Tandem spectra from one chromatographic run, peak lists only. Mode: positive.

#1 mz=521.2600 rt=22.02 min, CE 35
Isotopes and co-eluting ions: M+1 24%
195.1746[50], 254.2468[999], 280.9305[32], 442.7491[55], 502.7358[33], 503.3809[59]

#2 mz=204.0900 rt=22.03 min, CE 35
95.9008[159], 113.9178[558], 125.9876[397], 127.0457[108], 137.9689[283], 143.9188[657], 144.9994[304], 155.9606[306], 157.9780[183], 162.0320[68], 163.0031[169], 168.0717[997], 185.9169[999], 186.8537[236]

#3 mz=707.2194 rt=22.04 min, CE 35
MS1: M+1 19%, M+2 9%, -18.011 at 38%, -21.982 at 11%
365.3057[999], 532.3932[56], 544.1747[48], 614.9082[35], 693.7452[133]

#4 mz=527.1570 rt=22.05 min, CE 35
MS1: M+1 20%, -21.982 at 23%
347.1482[250], 365.1326[999], 467.2003[113]

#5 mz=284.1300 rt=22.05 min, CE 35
151.9724[468], 247.2558[40], 249.1162[999], 265.1675[70], 266.1985[219], 267.0781[462]

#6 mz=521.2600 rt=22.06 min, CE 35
163.0352[36], 194.0589[86], 254.2790[999], 480.7451[67], 502.7146[90]

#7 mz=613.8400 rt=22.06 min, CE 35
433.0545[729], 477.0176[447], 481.3196[508], 494.1766[301], 514.6773[335], 515.4839[415], 516.8721[396], 523.3466[932], 532.1204[999], 576.9631[528], 579.9734[849], 591.3090[487], 595.0987[368], 605.5760[447]

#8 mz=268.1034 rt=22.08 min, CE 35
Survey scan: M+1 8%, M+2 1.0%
135.9509[999], 151.9524[942]

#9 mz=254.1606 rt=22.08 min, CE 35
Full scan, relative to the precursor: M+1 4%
194.0771[549], 195.0860[999], 212.1415[33], 220.1371[39], 237.1367[564]

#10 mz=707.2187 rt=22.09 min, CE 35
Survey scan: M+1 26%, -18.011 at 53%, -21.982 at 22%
365.1904[999], 527.3371[32], 599.3122[33], 611.0234[30], 642.6644[38], 662.1660[68], 664.9943[48], 677.5256[39]

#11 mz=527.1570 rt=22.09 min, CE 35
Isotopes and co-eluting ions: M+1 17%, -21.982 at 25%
347.2054[363], 365.2504[999], 467.2682[157], 495.0039[30], 509.3430[73], 516.9474[41]

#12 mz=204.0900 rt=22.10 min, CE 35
95.9772[180], 114.0028[700], 125.9500[378], 138.0636[198], 144.0526[426], 145.0285[172], 150.0459[66], 155.8732[261], 158.0347[87], 162.9926[331], 167.9938[999], 176.1405[97], 185.9979[731], 186.9296[148]

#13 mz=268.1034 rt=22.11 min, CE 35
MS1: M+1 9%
135.9646[999], 152.0519[910]

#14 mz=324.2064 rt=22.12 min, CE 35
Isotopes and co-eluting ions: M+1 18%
268.2098[999]

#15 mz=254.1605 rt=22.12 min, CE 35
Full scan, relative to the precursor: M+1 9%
194.0923[682], 195.1523[999], 212.1767[56], 220.1529[44], 236.1848[38], 237.1256[567]

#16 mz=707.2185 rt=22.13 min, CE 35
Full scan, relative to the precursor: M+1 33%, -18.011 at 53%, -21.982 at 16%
365.2338[999], 660.9587[30], 677.1348[30]

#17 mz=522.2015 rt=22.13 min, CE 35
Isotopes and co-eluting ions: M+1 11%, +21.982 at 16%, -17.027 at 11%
244.2139[49], 254.2176[146], 324.8789[999], 401.7151[37], 408.4852[204], 424.3109[124], 468.4841[117], 485.7902[193], 486.8257[978], 504.1314[406], 504.9020[209]

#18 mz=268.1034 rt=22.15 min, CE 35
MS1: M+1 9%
136.0474[999], 151.9409[665]

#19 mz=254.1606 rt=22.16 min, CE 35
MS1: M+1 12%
194.0466[622], 195.1889[999], 212.0952[47], 220.0520[56], 237.0586[580]

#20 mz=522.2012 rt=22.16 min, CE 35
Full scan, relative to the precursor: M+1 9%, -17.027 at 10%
162.9547[165], 254.1212[276], 255.1620[200], 270.0816[307], 325.0994[999], 360.2648[68], 478.9249[165], 487.0218[957], 494.5125[72], 503.4658[655], 504.4506[404]

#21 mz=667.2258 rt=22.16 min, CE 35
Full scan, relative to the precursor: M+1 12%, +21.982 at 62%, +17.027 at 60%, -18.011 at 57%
321.8439[197], 325.0638[489], 468.8902[345], 501.8222[350], 504.3379[701], 577.9709[431], 628.9628[661], 631.0068[204], 649.4245[999]

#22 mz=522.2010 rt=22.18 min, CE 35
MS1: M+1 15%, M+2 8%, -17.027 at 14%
254.1543[99], 271.3139[66], 324.8062[806], 343.2228[72], 395.9469[293], 402.1513[125], 424.3703[112], 431.8403[100], 485.4577[118], 486.5640[999], 487.1893[356], 504.1296[721], 504.9720[575], 511.8239[118]

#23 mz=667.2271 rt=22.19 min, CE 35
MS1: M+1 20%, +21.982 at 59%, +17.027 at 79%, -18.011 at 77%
268.2657[488], 326.1080[375], 336.6567[337], 381.0677[300], 394.3331[354], 486.9261[442], 496.2902[300], 509.5337[759], 566.0530[435], 602.9294[305], 606.7788[150], 629.4261[376], 631.2551[999], 648.8681[572]

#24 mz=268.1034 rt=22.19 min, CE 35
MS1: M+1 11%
135.9826[999], 136.9930[994], 152.0189[515], 153.0607[594], 222.9923[38], 233.2966[46], 251.1033[313], 259.7407[86]

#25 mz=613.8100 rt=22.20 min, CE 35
206.8419[435], 397.3478[177], 433.1901[895], 433.9276[205], 442.2358[765], 451.2831[999], 515.5874[345], 524.0855[168], 567.6588[426], 576.1876[345], 576.9876[272], 594.8299[275], 595.5562[374], 596.2377[401]

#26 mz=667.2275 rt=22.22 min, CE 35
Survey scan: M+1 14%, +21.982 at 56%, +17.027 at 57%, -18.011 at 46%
324.9440[181], 522.6468[999], 577.1585[217], 631.5433[163]

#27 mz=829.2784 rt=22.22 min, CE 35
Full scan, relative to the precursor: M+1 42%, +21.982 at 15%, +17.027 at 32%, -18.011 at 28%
421.2092[632], 487.1784[999], 542.1481[441], 564.4733[587], 609.0914[368], 635.4791[486], 681.5319[734], 699.3515[490], 735.4061[524], 772.6734[732], 782.9648[501]

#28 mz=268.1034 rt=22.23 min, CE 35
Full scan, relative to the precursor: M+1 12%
135.9217[500], 137.0338[999], 152.0774[403], 153.0578[353], 209.1139[54], 213.0093[47], 222.9484[68], 251.1626[234]

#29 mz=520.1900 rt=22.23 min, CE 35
152.1890[242], 214.0665[88], 252.1677[73], 267.9102[999], 317.7219[82], 385.4340[43], 387.0041[64], 388.3474[35], 430.5156[99], 487.6774[249], 502.1844[78], 506.0112[84], 511.5703[787]

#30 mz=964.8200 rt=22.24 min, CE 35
472.6832[269], 889.5660[373], 906.0920[202], 946.0757[999]

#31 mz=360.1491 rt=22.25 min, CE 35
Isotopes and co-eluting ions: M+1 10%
289.1061[33], 324.8839[999], 342.0800[97], 343.0400[87]

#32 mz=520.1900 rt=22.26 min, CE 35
268.1241[999], 302.1897[111], 400.2866[149], 429.9489[160], 445.0610[261], 490.4633[412], 501.1238[60], 502.2296[206]

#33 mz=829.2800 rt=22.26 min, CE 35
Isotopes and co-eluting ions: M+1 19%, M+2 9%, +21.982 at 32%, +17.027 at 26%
564.4073[521], 647.0439[736], 648.5092[761], 673.0272[560], 780.4064[999]

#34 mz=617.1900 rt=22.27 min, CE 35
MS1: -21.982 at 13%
275.1951[296], 293.2195[57], 329.0613[38], 365.2629[651], 437.4446[31], 455.2252[999], 499.7226[32], 597.9207[37], 607.2611[74]

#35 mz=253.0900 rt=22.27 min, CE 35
136.0361[178], 137.0086[999], 163.2040[79], 168.1475[64], 179.1695[65], 192.9755[70], 197.1868[156], 211.9383[130], 224.1165[72], 225.1659[217], 235.0402[974], 236.2081[78], 237.9938[91], 243.7251[217]

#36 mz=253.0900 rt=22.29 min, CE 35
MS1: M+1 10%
136.0778[71], 136.9422[999], 175.0378[34], 192.0713[58], 197.0621[154], 199.0413[37], 207.1959[230], 208.0401[164], 209.2635[85], 211.0806[100], 211.8873[97], 223.1685[48], 231.1993[181], 235.0395[769]

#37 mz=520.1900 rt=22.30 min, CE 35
268.2366[419], 378.9234[821], 442.9338[140], 456.2141[216], 482.5102[352], 502.4760[999]

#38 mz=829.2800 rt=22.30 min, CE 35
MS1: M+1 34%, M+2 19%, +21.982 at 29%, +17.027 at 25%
505.4562[576], 645.5992[371], 663.2797[531], 703.0889[596], 712.9267[999], 739.1747[295], 773.0240[653]

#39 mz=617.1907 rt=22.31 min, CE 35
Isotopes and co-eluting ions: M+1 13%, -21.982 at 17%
275.1537[326], 365.2590[897], 455.1952[999], 456.3254[76], 529.0233[59], 532.0681[32], 577.9701[43], 581.2498[31], 606.9407[62]

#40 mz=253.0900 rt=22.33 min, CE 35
137.0385[999], 198.8694[39], 205.1184[36], 207.0706[92], 235.1163[436], 244.1169[97]

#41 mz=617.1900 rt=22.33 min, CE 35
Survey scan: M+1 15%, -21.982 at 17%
275.0707[238], 347.2968[31], 365.2561[587], 455.2202[999], 456.3459[32], 538.2831[50], 591.6558[64]

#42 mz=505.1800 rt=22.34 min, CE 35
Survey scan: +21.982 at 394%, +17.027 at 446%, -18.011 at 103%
252.8777[999], 369.1046[53], 388.9666[356], 439.0376[246], 461.4435[107], 466.4209[163], 469.0477[902], 472.4358[218], 475.1845[376], 485.1742[177], 487.1162[318]

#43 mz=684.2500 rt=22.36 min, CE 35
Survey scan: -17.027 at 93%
293.2100[238], 429.1460[95], 459.4804[105], 485.8251[79], 526.1959[110], 648.2163[999], 649.0518[563], 655.8558[150], 666.4882[197]

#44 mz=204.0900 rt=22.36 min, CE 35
95.9718[168], 113.9069[528], 125.9816[208], 127.0095[113], 137.9663[241], 143.9379[256], 144.9909[230], 156.0195[133], 158.0480[129], 162.1931[107], 162.8680[211], 167.9823[999], 185.9902[623], 187.0612[80]

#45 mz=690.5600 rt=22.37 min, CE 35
348.2124[127], 365.3900[175], 469.4081[113], 509.3353[93], 510.2844[588], 511.3565[135], 527.4070[250], 528.3122[999], 529.4017[431], 592.5422[114], 630.3617[526], 631.7258[255], 654.0850[236], 672.5994[133]

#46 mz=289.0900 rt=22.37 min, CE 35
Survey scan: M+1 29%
127.0020[72], 160.8373[39], 188.8869[215], 208.1159[154], 211.2072[92], 229.1317[70], 230.1893[38], 241.0684[136], 242.9602[47], 252.2943[48], 253.1313[105], 271.0113[999], 272.0310[75], 280.0577[442]

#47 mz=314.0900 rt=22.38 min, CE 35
134.8517[93], 136.0129[806], 160.8990[155], 178.9054[130], 272.9851[75], 278.1080[50], 290.6885[87], 293.0884[69], 295.3259[46], 296.1964[999], 297.0729[113]

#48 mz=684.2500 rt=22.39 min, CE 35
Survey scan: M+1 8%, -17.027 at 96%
371.7682[285], 392.0023[286], 510.1628[273], 512.0541[103], 529.0192[364], 574.1384[89], 584.1113[275], 648.0141[999]

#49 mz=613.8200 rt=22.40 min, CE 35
342.9778[235], 361.2304[591], 412.4057[255], 416.0604[185], 433.0479[999], 434.0350[173], 450.2544[457], 451.4017[803], 492.8000[197], 509.7173[240], 577.0718[614], 595.1514[313], 596.1564[725], 600.0396[945]

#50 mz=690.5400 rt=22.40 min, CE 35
367.2840[999], 509.1595[260], 510.2840[300], 528.3924[704], 542.1851[538]

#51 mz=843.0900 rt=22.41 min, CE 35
692.2803[999]

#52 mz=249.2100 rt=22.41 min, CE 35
114.8390[246], 149.0115[76], 151.1600[32], 156.9960[139], 158.9155[32], 173.0207[999], 175.0290[228], 193.0690[40], 202.8158[164], 204.1841[31], 205.1336[45], 231.0137[429]

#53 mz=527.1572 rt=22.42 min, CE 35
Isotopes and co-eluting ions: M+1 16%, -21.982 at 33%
275.0611[115], 347.1495[259], 365.2238[999], 467.3687[155], 509.3477[37], 510.2905[34]

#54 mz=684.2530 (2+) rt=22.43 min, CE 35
408.1583[618], 446.2325[999], 486.8621[334], 606.0349[347], 648.1326[802], 665.6585[253], 1245.7427[539]

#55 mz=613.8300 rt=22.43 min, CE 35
431.2954[244], 432.8836[603], 451.1260[152], 487.2288[221], 515.1708[188], 523.5778[198], 528.5604[509], 576.3315[241], 577.3218[191], 592.2072[999], 595.5396[536], 597.1617[263], 603.5787[216], 605.1071[328]

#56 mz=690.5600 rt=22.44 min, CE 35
365.4247[355], 366.3113[149], 381.4382[120], 431.2171[102], 509.3180[376], 510.6191[146], 527.1353[841], 528.2911[999], 550.2471[209], 579.9344[133], 630.5679[158], 644.8080[187], 653.7371[285], 671.7101[311]

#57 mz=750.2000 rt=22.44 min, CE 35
345.1862[134], 449.2726[286], 587.4141[315], 629.3748[534], 641.7701[251], 651.7023[191], 653.6161[880], 712.9902[999], 714.5073[112], 731.3380[268], 732.4673[246], 739.8128[354]

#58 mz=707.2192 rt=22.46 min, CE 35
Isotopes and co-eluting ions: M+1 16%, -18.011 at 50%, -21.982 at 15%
365.2725[999], 455.1461[62], 545.0814[32], 547.4290[38], 653.6075[62], 657.5000[55], 669.4238[30]

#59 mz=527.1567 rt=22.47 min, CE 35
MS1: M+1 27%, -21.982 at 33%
275.1775[119], 347.0824[242], 365.2748[999], 467.4008[51], 509.1176[61]

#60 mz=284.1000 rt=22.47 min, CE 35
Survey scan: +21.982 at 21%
152.0108[999], 238.1515[41], 249.1237[234], 265.1600[94], 266.1454[64], 266.9472[86]

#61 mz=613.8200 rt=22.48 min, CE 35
267.2662[104], 412.4245[206], 433.2467[192], 442.4069[127], 451.5543[106], 452.2665[144], 505.4127[137], 572.8901[140], 576.6942[999], 577.5121[150], 590.1065[370], 596.2408[167], 599.6677[137], 601.6263[138]

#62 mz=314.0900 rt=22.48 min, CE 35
135.9467[424], 179.0388[45], 215.9515[80], 248.0049[45], 253.8563[58], 296.0982[999], 302.9231[34], 307.9826[64]

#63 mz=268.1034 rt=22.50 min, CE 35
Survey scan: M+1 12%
135.9498[999], 152.0229[73]

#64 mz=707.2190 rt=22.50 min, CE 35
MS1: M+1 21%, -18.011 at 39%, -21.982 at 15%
365.2450[999], 426.0254[54], 455.2828[115], 545.3325[96], 562.0965[59], 562.7249[63], 566.9222[42], 617.0666[94], 645.4718[46], 653.4549[62], 661.0814[247], 686.9646[84], 689.0693[35], 698.4100[80]

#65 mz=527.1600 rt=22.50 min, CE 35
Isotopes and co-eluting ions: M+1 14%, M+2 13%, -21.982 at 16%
275.1715[88], 347.2543[216], 365.1949[999], 394.2192[34], 407.2552[54], 423.4594[62], 467.3310[151], 500.7029[65], 509.0125[48]

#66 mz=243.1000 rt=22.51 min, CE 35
117.0357[84], 126.9106[247], 158.9811[40], 169.0914[30], 182.9133[55], 197.0767[53], 202.0332[137], 207.1346[39], 220.2359[52], 225.1318[999], 225.9908[97], 234.0237[192]

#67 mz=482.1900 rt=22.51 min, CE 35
140.8802[96], 144.8642[76], 231.0684[51], 248.9860[163], 267.0688[999], 271.0555[99], 284.9099[63], 289.0669[72], 303.0542[376], 324.9977[499], 454.9239[67], 463.8997[145], 468.8752[163], 471.4987[94]

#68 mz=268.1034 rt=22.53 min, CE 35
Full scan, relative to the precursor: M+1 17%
135.9342[999], 151.9762[44]

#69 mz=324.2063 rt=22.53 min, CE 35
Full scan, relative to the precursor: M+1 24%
212.1134[30], 268.2139[999]

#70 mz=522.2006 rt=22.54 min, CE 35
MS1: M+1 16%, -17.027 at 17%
270.9304[107], 325.2175[405], 342.8816[139], 347.0823[145], 360.0552[232], 408.3452[183], 438.6525[983], 459.9545[651], 486.1278[490], 486.7529[814], 503.5494[542], 504.1895[949], 504.9805[609], 509.5330[999]

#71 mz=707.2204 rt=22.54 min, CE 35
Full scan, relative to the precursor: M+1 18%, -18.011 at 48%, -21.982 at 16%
240.1115[97], 275.1943[105], 365.1191[999], 518.3978[42], 527.0768[170], 547.3838[139], 562.7321[89], 649.4343[128], 657.3596[125]

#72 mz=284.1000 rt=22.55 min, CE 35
151.9405[999], 249.2127[70], 265.2477[44], 265.9671[61], 267.0310[51]

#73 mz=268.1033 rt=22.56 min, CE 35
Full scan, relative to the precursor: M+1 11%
136.0410[999], 152.0045[39]

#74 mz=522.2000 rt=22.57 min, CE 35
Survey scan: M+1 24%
269.9471[82], 324.9832[999], 342.8601[202], 392.3558[128], 400.6861[94], 416.9391[90], 431.3834[152], 484.4265[108], 486.1331[890], 486.8928[773], 489.4775[214], 499.1909[356], 503.7941[645], 504.7562[621]

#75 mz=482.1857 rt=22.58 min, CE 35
141.0371[184], 145.0927[102], 162.9063[190], 206.8793[143], 249.0443[130], 267.1390[999], 271.0680[102], 302.7816[972], 324.8951[694], 446.3754[99], 463.8838[440], 465.4402[150], 468.3104[389], 473.5621[105]

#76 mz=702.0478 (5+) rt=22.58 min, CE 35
679.2781[108], 746.8057[100], 751.2298[999], 792.1570[216], 806.1467[250], 820.5944[532], 849.0551[146], 1867.6620[165], 1874.3752[553], 1926.7750[300], 1955.4540[181], 1971.3440[398], 1982.9983[142], 1996.0348[139]

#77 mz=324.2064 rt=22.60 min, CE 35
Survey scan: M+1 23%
268.2206[999]

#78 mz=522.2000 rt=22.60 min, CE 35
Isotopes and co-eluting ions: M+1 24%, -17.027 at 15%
324.9091[828], 342.7183[168], 433.8353[70], 468.5470[32], 486.3659[999], 487.3259[279], 493.5822[47], 503.7012[111], 504.9064[481], 508.7567[187], 509.8114[246]

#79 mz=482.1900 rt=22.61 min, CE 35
162.9424[76], 207.0654[243], 210.1508[77], 225.1110[87], 229.2019[106], 249.1078[111], 267.0049[999], 271.0974[98], 288.9060[146], 302.8286[788], 320.0746[161], 324.9827[927], 432.2234[81], 463.9776[428]

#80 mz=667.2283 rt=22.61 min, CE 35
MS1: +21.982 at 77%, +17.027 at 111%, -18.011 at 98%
325.1380[472], 504.4155[228], 546.4880[206], 589.0810[999], 626.1329[494], 630.8763[205], 649.4396[781]

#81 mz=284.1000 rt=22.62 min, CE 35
152.0224[999], 247.1656[78], 249.0618[73], 265.1902[86], 266.1430[132], 267.0766[65]

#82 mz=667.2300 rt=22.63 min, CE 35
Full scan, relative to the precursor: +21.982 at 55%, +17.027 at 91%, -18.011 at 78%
325.3928[108], 348.6756[63], 388.2856[208], 549.3607[133], 578.7729[579], 602.3175[240], 613.4017[999], 648.3370[574], 649.1791[331]

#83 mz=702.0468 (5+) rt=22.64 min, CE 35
751.3005[999], 806.2678[288], 820.5177[329], 1764.0223[225], 1891.5052[235], 1897.7025[428], 1943.1979[978], 1944.0145[194], 1961.6672[279], 1976.2610[297], 1978.1139[222], 1985.9377[526], 1992.6731[575], 1998.0751[272]

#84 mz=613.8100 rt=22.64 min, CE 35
310.2435[169], 362.2959[222], 385.0035[177], 433.1672[454], 451.0030[219], 504.8549[695], 573.5684[226], 576.5536[226], 577.2378[223], 595.4128[999]

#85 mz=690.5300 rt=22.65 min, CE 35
366.2311[214], 432.2357[292], 484.3163[579], 510.6733[314], 517.7404[112], 527.6213[808], 528.4973[999], 560.4825[289], 563.9720[256], 612.8187[142], 630.4517[156]

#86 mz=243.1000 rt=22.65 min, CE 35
127.0069[545], 165.2097[77], 189.1035[47], 197.0237[282], 200.9920[127], 201.9055[246], 206.0357[31], 206.9990[118], 225.0359[999]

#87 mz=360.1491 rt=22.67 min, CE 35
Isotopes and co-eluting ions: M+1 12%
135.9789[31], 288.9352[34], 325.0607[999], 342.1001[117], 342.8865[82]

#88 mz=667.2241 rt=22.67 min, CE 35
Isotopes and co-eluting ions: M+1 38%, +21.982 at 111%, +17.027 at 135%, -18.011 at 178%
578.4973[141], 586.4565[214], 608.2164[201], 622.2204[501], 646.3245[710], 648.5148[999]

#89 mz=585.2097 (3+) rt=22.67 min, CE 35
537.7217[391], 564.7631[274], 566.9334[174], 599.1088[125], 601.5714[402], 633.9387[377], 635.8536[130], 644.8232[185], 667.7996[187], 712.3444[143], 716.6840[999], 717.4616[380], 751.4002[179], 928.6263[130]

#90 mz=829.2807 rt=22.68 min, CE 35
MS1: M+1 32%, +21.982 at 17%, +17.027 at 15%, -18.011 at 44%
514.6982[999], 806.9786[610]

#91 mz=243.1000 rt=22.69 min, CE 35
98.9568[131], 109.1454[82], 127.0664[522], 146.1116[87], 180.9191[90], 191.9588[82], 197.0672[357], 201.9590[257], 206.8084[66], 213.0919[101], 215.0742[79], 218.8086[60], 225.0556[999], 234.0658[225]

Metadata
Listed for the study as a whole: food metagenome, blank sample
Acquired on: LTQ-FT (Thermo Fisher Scientific)
Sample: organism: food metagenome; food: Bread
Project: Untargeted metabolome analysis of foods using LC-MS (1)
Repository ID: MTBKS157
